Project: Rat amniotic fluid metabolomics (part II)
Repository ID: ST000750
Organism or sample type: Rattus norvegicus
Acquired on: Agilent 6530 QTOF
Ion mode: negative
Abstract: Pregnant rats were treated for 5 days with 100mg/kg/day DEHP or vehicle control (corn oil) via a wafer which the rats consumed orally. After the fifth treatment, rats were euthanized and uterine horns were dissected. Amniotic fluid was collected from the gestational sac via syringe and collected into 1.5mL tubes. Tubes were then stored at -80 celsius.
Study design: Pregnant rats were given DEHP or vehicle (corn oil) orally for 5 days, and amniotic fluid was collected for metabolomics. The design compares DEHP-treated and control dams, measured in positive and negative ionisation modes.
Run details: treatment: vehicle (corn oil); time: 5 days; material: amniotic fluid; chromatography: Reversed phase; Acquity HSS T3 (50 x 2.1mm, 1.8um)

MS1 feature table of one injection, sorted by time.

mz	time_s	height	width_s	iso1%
211.076	38	1.6e3	5	-
156.879	38	1.4e3	8	-
343.907	39	3.2e3	3	-
286.771	39	2.9e3	8	-
366.867	39	2.8e3	3	-
421.855	39	2.6e3	3	-
477.146	39	2.6e3	3	-
455.832	39	2.5e3	3	-
158.040	39	1.8e3	5	-
226.816	39	1.6e3	8	-
228.814	39	9.9e2	4	-
324.091	40	3.1e3	3	-
187.106	40	2.6e3	3	-
437.041	40	2.5e3	4	-
283.073	40	2.2e3	4	-
307.068	40	2.0e3	3	-
418.113	40	1.9e3	3	-
103.004	40	1.8e3	4	-
371.979	40	1.2e3	3	-
243.062	40	3.6e3	2	-
267.072	40	3.6e3	3	-
207.004	40	3.0e3	4	-
479.117	40	2.7e3	3	-
539.136	40	2.6e3	3	-
632.202	40	2.5e3	4	-
405.032	40	2.2e3	3	-
673.230	40	2.2e3	3	-
201.988	40	2.2e3	3	-
176.993	40	2.0e3	9	-
297.021	40	1.7e3	3	-
136.885	40	1.4e3	7	-
74.025	40	1.0e3	4	-
122.985	41	3.0e3	3	-
138.875	41	1.1e3	5	-
320.840	41	3.5e3	4	-
340.873	41	2.5e3	3	-
264.879	41	1.9e3	2	-
380.798	41	1.3e3	3	-
279.038	42	3.6e3	4	-
198.807	42	2.1e3	5	-
